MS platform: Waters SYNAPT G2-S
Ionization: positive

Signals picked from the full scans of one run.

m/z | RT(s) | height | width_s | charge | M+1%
515.355 | 587 | 5.4e2 | 17 | - | -
221.162 | 587 | 4.5e2 | 70 | - | -
374.302 | 587 | 4.4e2 | 33 | - | -
145.106 | 587 | 4.1e2 | 40 | - | -
251.126 | 587 | 3.7e2 | 145 | - | -
188.119 | 587 | 3.6e2 | 57 | - | -
362.763 | 587 | 3.4e2 | 73 | - | -
225.110 | 587 | 3.2e2 | 45 | - | -
353.265 | 591 | 1.3e3 | 25 | - | -
250.179 | 591 | 1.3e3 | 28 | - | -
383.276 | 591 | 1.3e3 | 23 | - | -
271.152 | 591 | 9.6e2 | 241 | - | -
185.116 | 591 | 8.8e2 | 52 | - | -
258.279 | 591 | 7.4e2 | 145 | - | -
441.320 | 591 | 4.6e2 | 43 | - | -
472.813 | 591 | 4.2e2 | 45 | - | -
327.178 | 591 | 3.9e2 | 28 | - | -
489.194 | 591 | 3.8e2 | 77 | - | -
650.844 | 591 | 3.4e2 | 25 | - | -
557.094 | 591 | 3.3e2 | 52 | - | -
399.252 | 591 | 3.2e2 | 28 | - | -
218.920 | 591 | 2.8e2 | 40 | - | -
337.105 | 595 | 1.3e3 | 165 | - | -
677.476 | 595 | 1.1e3 | 23 | - | -
216.837 | 595 | 1.0e3 | 60 | - | -
148.113 | 595 | 6.6e2 | 117 | - | -
136.049 | 595 | 6.0e2 | 60 | - | -
157.085 | 595 | 5.6e2 | 65 | - | -
182.192 | 595 | 4.3e2 | 45 | - | -
257.100 | 595 | 4.3e2 | 45 | - | -
787.583 | 595 | 4.2e2 | 85 | - | -
100.076 | 595 | 3.6e2 | 76 | - | -
291.158 | 595 | 3.2e2 | 23 | - | -
252.877 | 599 | 1.0e3 | 85 | - | -
268.850 | 599 | 9.6e2 | 73 | - | -
336.838 | 599 | 7.3e2 | 116 | - | -
151.124 | 599 | 5.5e2 | 221 | - | -
442.303 | 599 | 4.2e2 | 70 | - | -
309.202 | 599 | 4.1e2 | 68 | - | -
352.810 | 599 | 4.1e2 | 48 | - | -
300.789 | 599 | 3.6e2 | 32 | - | -
164.143 | 599 | 3.4e2 | 23 | - | -
414.217 | 599 | 2.7e2 | 41 | - | -
465.173 | 599 | 2.6e2 | 60 | - | -
236.167 | 602 | 8.6e2 | 101 | - | -
360.363 | 602 | 3.6e2 | 88 | - | -
556.773 | 602 | 3.1e2 | 43 | - | -
352.802 | 602 | 3.1e2 | 65 | - | -
377.178 | 602 | 2.8e2 | 20 | - | -
213.146 | 607 | 1.2e3 | 157 | - | -
301.162 | 607 | 1.2e3 | 236 | - | -
176.120 | 607 | 1.1e3 | 25 | - | -
218.109 | 607 | 8.9e2 | 65 | - | -
182.058 | 607 | 7.7e2 | 96 | - | -
307.186 | 607 | 5.9e2 | 12 | - | -
771.608 | 607 | 5.8e2 | 52 | - | -
427.210 | 607 | 5.6e2 | 25 | - | -
691.487 | 607 | 5.3e2 | 23 | - | -
333.152 | 607 | 5.0e2 | 100 | - | -
241.176 | 607 | 4.7e2 | 32 | - | -
293.173 | 607 | 4.3e2 | 93 | - | -
383.318 | 607 | 4.2e2 | 35 | - | -
675.514 | 607 | 4.2e2 | 33 | - | -
261.148 | 607 | 4.2e2 | 32 | - | -
279.192 | 607 | 3.8e2 | 69 | - | -
845.700 | 607 | 3.7e2 | 71 | - | -
361.245 | 607 | 3.6e2 | 65 | - | -
347.132 | 607 | 3.4e2 | 40 | - | -
187.145 | 607 | 3.1e2 | 41 | - | -
406.177 | 607 | 3.1e2 | 40 | - | -
172.112 | 607 | 2.6e2 | 28 | - | -
239.089 | 611 | 7.9e2 | 85 | - | -
194.118 | 611 | 7.8e2 | 68 | - | -
377.120 | 611 | 5.8e2 | 68 | - | -
176.118 | 611 | 5.2e2 | 65 | - | -
273.131 | 611 | 3.8e2 | 81 | - | -
561.362 | 611 | 3.7e2 | 40 | - | -
540.794 | 611 | 2.9e2 | 33 | - | -
376.217 | 611 | 2.6e2 | 45 | - | -
215.089 | 615 | 1.0e3 | 191 | - | -
786.822 | 615 | 5.3e2 | 112 | - | -
329.193 | 615 | 4.4e2 | 113 | - | -
194.130 | 615 | 4.0e2 | 104 | - | -
370.869 | 615 | 3.9e2 | 120 | - | -
361.236 | 615 | 2.7e2 | 44 | - | -
684.204 | 615 | 2.6e2 | 40 | - | -
383.313 | 619 | 8.1e2 | 16 | - | -
135.003 | 619 | 7.1e2 | 40 | - | -
304.300 | 619 | 6.4e2 | 93 | - | -
329.210 | 619 | 3.1e2 | 32 | - | -
384.846 | 619 | 2.9e2 | 48 | - | -
404.824 | 619 | 2.9e2 | 68 | - | -
399.248 | 619 | 2.8e2 | 40 | - | -
224.030 | 624 | 9.6e2 | 169 | - | -
318.124 | 624 | 5.0e2 | 56 | - | -
702.860 | 624 | 4.2e2 | 28 | - | -
333.335 | 624 | 3.9e2 | 137 | - | -
565.234 | 624 | 3.2e2 | 60 | - | -
155.155 | 624 | 3.2e2 | 124 | - | -
271.116 | 624 | 2.5e2 | 16 | - | -
232.169 | 624 | 2.3e2 | 25 | - | -
349.272 | 627 | 1.1e3 | 25 | - | -
405.173 | 627 | 9.4e2 | 240 | - | -
149.083 | 627 | 5.5e2 | 93 | - | -
776.799 | 627 | 4.6e2 | 23 | - | -
838.835 | 627 | 3.3e2 | 96 | - | -
362.150 | 627 | 3.0e2 | 64 | - | -
750.785 | 627 | 2.9e2 | 48 | - | -
259.079 | 627 | 2.9e2 | 36 | - | -
175.097 | 630 | 3.5e2 | 28 | - | -
452.829 | 630 | 3.3e2 | 53 | - | -
429.322 | 630 | 2.8e2 | 41 | - | -
221.164 | 630 | 2.6e2 | 33 | - | -
201.074 | 635 | 1.4e3 | 228 | - | -
705.507 | 635 | 8.2e2 | 13 | - | -
289.126 | 635 | 6.9e2 | 248 | - | -
152.119 | 635 | 5.6e2 | 76 | - | -
277.105 | 635 | 3.7e2 | 183 | - | -
166.134 | 635 | 2.8e2 | 36 | - | -
181.110 | 635 | 2.6e2 | 35 | - | -
447.894 | 635 | 2.4e2 | 48 | - | -
229.069 | 639 | 6.4e2 | 124 | - | -
130.066 | 639 | 5.8e2 | 121 | - | -
177.114 | 639 | 5.2e2 | 64 | - | -
614.812 | 639 | 4.3e2 | 44 | - | -
588.807 | 639 | 4.1e2 | 28 | - | -
488.873 | 639 | 3.8e2 | 28 | - | -
156.081 | 639 | 3.6e2 | 48 | - | -
354.289 | 639 | 3.6e2 | 33 | - | -
624.847 | 639 | 3.2e2 | 96 | - | -
349.181 | 639 | 3.1e2 | 124 | - | -
265.142 | 639 | 3.1e2 | 23 | - | -
692.835 | 639 | 2.9e2 | 36 | - | -
284.333 | 639 | 2.5e2 | 31 | - | -
540.796 | 639 | 2.2e2 | 49 | - | -
352.898 | 643 | 8.6e2 | 104 | - | -
164.118 | 643 | 6.1e2 | 152 | - | -
229.067 | 643 | 5.1e2 | 40 | - | -
303.106 | 643 | 4.4e2 | 113 | - | -
343.173 | 643 | 4.3e2 | 173 | - | -
347.132 | 643 | 3.9e2 | 96 | - | -
352.813 | 643 | 3.5e2 | 33 | - | -
353.211 | 643 | 2.5e2 | 36 | - | -
546.819 | 643 | 2.5e2 | 96 | - | -
454.830 | 643 | 2.2e2 | 31 | - | -
227.126 | 647 | 5.1e2 | 183 | - | -
359.205 | 647 | 4.2e2 | 40 | - | -
338.108 | 647 | 3.1e2 | 49 | - | -
377.179 | 647 | 2.4e2 | 28 | - | -
243.121 | 652 | 1.2e3 | 248 | - | -
307.187 | 652 | 4.3e2 | 76 | - | -
164.144 | 652 | 3.9e2 | 160 | - | -
420.888 | 652 | 3.9e2 | 41 | - | -
533.221 | 652 | 3.2e2 | 53 | - | -
269.207 | 652 | 2.6e2 | 20 | - | -
251.047 | 652 | 2.3e2 | 36 | - | -
179.064 | 655 | 1.5e3 | 228 | - | -
462.860 | 655 | 1.0e3 | 56 | - | -
331.209 | 655 | 8.2e2 | 193 | - | -
136.113 | 655 | 7.1e2 | 89 | - | -
260.898 | 655 | 4.4e2 | 117 | - | -
770.851 | 655 | 4.2e2 | 64 | - | -
166.109 | 655 | 4.2e2 | 224 | - | -
126.078 | 655 | 4.0e2 | 59 | - | -
167.118 | 655 | 3.8e2 | 84 | - | -
190.133 | 655 | 3.8e2 | 61 | - | -
299.148 | 655 | 2.5e2 | 25 | - | -
178.159 | 655 | 2.4e2 | 41 | - | -
404.825 | 655 | 1.9e2 | 28 | - | -
478.835 | 658 | 5.3e2 | 120 | - | -
189.052 | 658 | 3.2e2 | 76 | - | -
150.092 | 658 | 3.0e2 | 23 | - | -
207.097 | 658 | 2.9e2 | 48 | - | -
126.067 | 658 | 2.1e2 | 25 | - | -
261.131 | 663 | 1.3e3 | 241 | - | -
144.081 | 663 | 7.6e2 | 233 | - | -
421.147 | 663 | 6.5e2 | 28 | - | -
255.123 | 663 | 5.5e2 | 88 | - | -
157.084 | 663 | 5.2e2 | 64 | - | -
150.128 | 663 | 5.1e2 | 109 | - | -
269.137 | 663 | 4.8e2 | 43 | - | -
289.069 | 663 | 4.5e2 | 87 | - | -
161.108 | 663 | 3.8e2 | 140 | - | -
255.058 | 663 | 3.8e2 | 76 | - | -
271.116 | 663 | 3.4e2 | 25 | - | -
401.141 | 663 | 3.3e2 | 48 | - | -
445.166 | 663 | 2.7e2 | 23 | - | -
153.065 | 663 | 2.7e2 | 40 | - | -
350.265 | 663 | 2.6e2 | 16 | - | -
666.822 | 667 | 8.1e2 | 81 | - | -
139.098 | 667 | 5.9e2 | 109 | - | -
139.124 | 667 | 4.8e2 | 193 | - | -
285.131 | 667 | 4.8e2 | 169 | - | -
438.856 | 667 | 4.1e2 | 28 | - | -
329.189 | 667 | 3.4e2 | 40 | - | -
179.128 | 667 | 3.0e2 | 51 | - | -
122.072 | 667 | 2.2e2 | 20 | - | -
566.889 | 671 | 6.4e2 | 59 | - | -
734.814 | 671 | 6.4e2 | 84 | - | -
382.316 | 671 | 5.1e2 | 144 | - | -
